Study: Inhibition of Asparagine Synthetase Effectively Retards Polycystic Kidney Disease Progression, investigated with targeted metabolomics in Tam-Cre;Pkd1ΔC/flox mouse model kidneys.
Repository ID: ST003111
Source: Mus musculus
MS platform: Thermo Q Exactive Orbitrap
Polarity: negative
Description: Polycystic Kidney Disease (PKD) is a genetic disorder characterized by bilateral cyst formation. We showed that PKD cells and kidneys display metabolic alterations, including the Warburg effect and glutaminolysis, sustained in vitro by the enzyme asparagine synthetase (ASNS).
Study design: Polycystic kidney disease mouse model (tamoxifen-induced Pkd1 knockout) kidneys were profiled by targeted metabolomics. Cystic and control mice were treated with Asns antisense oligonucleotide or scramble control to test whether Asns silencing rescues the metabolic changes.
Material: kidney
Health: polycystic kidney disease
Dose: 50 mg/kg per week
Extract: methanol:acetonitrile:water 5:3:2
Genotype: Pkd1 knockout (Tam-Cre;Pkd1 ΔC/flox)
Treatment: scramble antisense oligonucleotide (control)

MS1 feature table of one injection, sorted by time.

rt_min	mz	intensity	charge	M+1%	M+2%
2.23	855.502	2.1e5	-	-	-
2.23	851.564	1.7e5	-	-	-
2.23	96.391	1.6e5	-	-	-
2.23	421.299	1.6e5	-	-	-
2.23	687.578	1.6e5	-	-	-
2.23	93.824	1.5e5	-	-	-
2.23	322.216	1.2e5	-	-	-
2.23	779.590	1.2e5	-	-	-
2.23	832.514	8.6e4	-	-	-
2.23	96.503	7.7e4	-	-	-
2.23	513.238	7.5e4	-	-	-
2.23	587.238	6.9e4	-	-	-
2.23	90.946	6.7e5	-	-	-
2.23	811.532	4.0e5	-	-	-
2.23	249.150	2.9e5	-	-	-
2.23	172.142	2.7e5	-	-	-
2.23	413.166	2.3e5	-	-	-
2.23	535.413	2.2e5	-	-	-
2.23	339.236	2.2e5	-	-	-
2.23	836.543	1.7e5	-	-	-
2.23	741.472	1.7e5	-	-	-
2.23	723.497	1.5e5	-	-	-
2.23	389.335	9.7e4	-	-	-
2.23	723.478	8.8e4	-	-	-
2.23	461.349	8.3e4	-	-	-
2.23	85.277	6.8e4	-	-	-
2.23	606.378	6.8e4	-	-	-
2.23	245.103	6.5e4	-	-	-
2.23	389.342	6.1e4	-	-	-
2.24	563.450	2.2e5	1	49	-
2.24	807.501	2.2e5	-	-	-
2.24	539.359	2.1e5	-	-	-
2.24	597.021	2.0e5	-	-	-
2.24	315.197	1.5e5	-	-	-
2.24	325.238	1.3e5	-	-	-
2.24	522.391	1.2e5	-	-	-
2.24	688.581	1.1e5	-	-	-
2.24	879.502	1.1e5	-	-	-
2.24	74.025	7.8e4	-	-	-
2.24	99.926	3.1e5	-	-	-
2.24	214.859	2.9e5	-	-	-
2.24	335.223	1.3e5	-	-	-
2.24	452.294	1.0e5	-	-	-
2.24	454.274	4.8e5	-	-	-
2.24	97.328	2.1e5	-	-	-
2.24	903.525	1.9e5	-	-	-
2.24	593.874	1.8e5	-	-	-
2.24	725.494	1.2e5	-	-	-
2.24	457.212	9.9e4	-	-	-
2.24	93.836	9.1e4	-	-	-
2.24	145.965	8.9e4	-	-	-
2.24	742.538	8.6e4	-	-	-
2.24	792.554	8.1e4	-	-	-
2.24	750.508	7.9e4	-	-	-
2.25	88.167	7.1e5	-	-	-
2.25	83.025	5.3e5	-	-	-
2.25	894.206	5.0e5	-	-	-
2.25	645.532	3.4e5	-	-	-
2.25	241.056	3.1e5	-	-	-
2.25	88.279	2.9e5	-	-	-
2.25	388.155	2.8e5	-	-	-
2.25	835.533	2.7e5	-	-	-
2.25	893.427	2.6e5	-	-	-
2.25	137.892	2.4e5	-	-	-
2.25	93.725	2.3e5	-	-	-
2.25	876.506	2.3e5	-	-	-
2.25	392.317	2.3e5	-	-	-
2.25	701.594	2.2e5	-	-	-
2.25	580.866	1.9e5	-	-	-
2.25	592.364	1.8e5	-	-	-
2.25	766.539	1.8e5	-	-	-
2.25	421.148	1.4e5	-	-	-
2.25	397.254	1.2e5	-	-	-
2.25	387.294	1.0e5	-	-	-
2.25	838.559	9.2e4	-	-	-
2.25	872.183	8.7e4	-	-	-
2.25	309.174	8.4e4	-	-	-
2.25	66.010	8.0e4	-	-	-
2.25	378.302	1.8e5	-	-	-
2.25	507.304	1.6e5	-	-	-
2.25	160.038	9.8e4	-	-	-
2.25	131.035	7.7e4	-	-	-
2.26	624.204	2.9e5	1	39	-
2.26	419.151	2.1e5	-	-	-
2.26	408.269	1.3e5	-	-	-
2.26	846.615	1.2e5	-	-	-
2.26	389.255	1.1e5	-	-	-
2.26	455.277	7.9e4	-	-	-
2.26	243.197	3.7e5	-	-	-
2.26	871.540	2.5e5	-	-	-
2.26	885.550	1.9e5	-	-	-
2.26	787.532	1.4e5	-	-	-
2.26	724.485	1.3e5	2	65	-
2.26	747.518	1.3e5	-	-	-
2.26	108.423	1.2e5	-	-	-
2.26	467.232	1.2e5	-	-	-
2.26	115.004	1.1e5	-	-	-
2.26	877.509	1.1e5	-	-	-
2.26	136.893	1.0e5	-	-	-
2.26	699.497	7.8e4	-	-	-
2.27	99.926	4.3e5	-	-	-
2.27	325.079	2.7e5	-	-	-
2.27	383.280	1.2e5	-	-	-
2.27	760.513	1.1e5	-	-	-
2.27	157.051	9.2e4	-	-	-
2.27	443.141	7.5e4	-	-	-
2.27	217.072	7.1e4	-	-	-
2.27	295.228	5.5e5	1	21	-
2.27	881.214	9.2e4	-	-	-
2.27	267.197	8.2e4	-	-	-
2.27	927.526	6.4e4	-	-	-
2.28	389.292	4.7e5	-	-	-
2.28	327.254	3.2e5	-	-	-
2.28	375.314	1.0e5	-	-	-
2.28	284.268	1.0e5	-	-	-
2.28	837.548	9.8e4	-	-	-
2.28	71.014	9.3e4	-	-	-
2.28	100.926	6.6e4	-	-	-
2.28	132.868	5.5e5	-	-	-
2.28	895.206	3.7e5	1	72	-
2.28	470.261	2.9e5	-	-	-
2.28	427.182	1.9e5	-	-	-
2.28	430.216	1.8e5	-	-	-
2.28	224.028	1.6e5	-	-	-
2.28	592.866	1.5e5	-	-	-
2.28	293.179	1.3e5	-	-	-
2.28	375.273	1.0e5	-	-	-
2.28	157.087	8.9e4	-	-	-
2.28	581.368	7.6e4	-	-	-
2.28	779.590	7.4e4	-	-	-
2.29	147.959	1.6e5	-	-	-
2.29	501.220	7.9e4	-	-	-
2.29	330.292	7.8e4	-	-	-
2.29	240.059	5.8e5	-	-	-
2.29	869.184	3.2e5	1	70	-
2.29	367.285	2.4e5	-	-	-
2.29	132.900	2.2e5	-	-	-
2.29	129.056	1.9e5	-	-	-
2.29	201.077	1.4e5	-	-	-
2.29	136.863	1.4e5	-	-	-
2.29	404.292	1.4e5	-	-	-
2.29	812.537	1.3e5	-	-	-
2.29	241.072	1.3e5	-	-	-
2.29	343.995	1.2e5	-	-	-
2.29	93.824	1.2e5	-	-	-
2.29	722.513	1.2e5	-	-	-
2.29	194.049	1.2e5	-	-	-
2.29	605.372	9.9e4	-	-	-
2.29	140.986	8.7e4	-	-	-
2.29	527.253	8.0e4	-	-	-
2.29	213.077	7.8e4	-	-	-
2.29	713.995	7.2e4	-	-	-
2.29	99.926	5.7e5	-	-	-
2.29	455.268	1.8e5	-	-	-
2.29	159.942	1.7e5	-	-	-
2.29	902.603	1.5e5	-	-	-
2.29	599.508	1.3e5	-	-	-
2.29	285.083	6.8e4	-	-	-
2.29	598.370	6.3e4	-	-	-
2.30	351.196	1.1e5	-	-	-
2.30	712.486	7.6e4	-	-	-
2.30	197.155	3.2e5	-	-	-
2.30	85.612	2.1e5	-	-	-
2.30	724.988	1.1e5	2	93	-
2.30	881.213	7.9e4	-	-	-
2.30	227.015	6.8e4	-	-	-
2.31	85.501	5.7e5	-	-	-
2.31	860.593	4.6e5	1	54	-
2.31	91.022	2.0e5	-	-	-
2.31	847.540	1.7e5	-	-	-
2.31	869.428	1.6e5	-	-	-
2.31	225.025	1.4e5	-	-	-
2.31	527.450	1.2e5	-	-	-
2.31	503.359	1.1e5	-	-	-
2.31	444.245	1.1e5	-	-	-
2.31	495.300	6.7e4	-	-	-
2.31	91.058	5.6e5	-	-	-
2.31	91.170	2.5e5	-	-	-
2.31	919.443	1.9e5	1	55	-
2.32	341.270	1.4e5	-	-	-
2.32	923.493	1.3e5	-	-	-
2.32	171.066	8.9e4	-	-	-
2.32	867.187	3.7e5	-	-	-
2.32	180.034	3.6e5	-	-	-
2.32	375.280	1.6e5	-	-	-
2.32	871.183	1.3e5	-	-	-
2.32	612.386	1.1e5	-	-	-
2.32	266.151	1.1e5	-	-	-
2.32	327.180	8.6e4	-	-	-
2.33	443.242	5.4e5	-	-	-
2.33	868.187	3.7e5	-	-	-
2.33	340.203	1.8e5	-	-	-
2.33	293.212	1.8e5	-	-	-
2.33	152.002	9.9e4	-	-	-
2.33	949.146	8.5e4	-	-	-
2.33	760.512	8.2e4	-	-	-
2.33	525.201	4.1e5	-	-	-
2.33	236.096	3.7e5	-	-	-
2.33	491.359	2.9e5	-	-	-
2.33	445.239	2.4e5	-	-	-
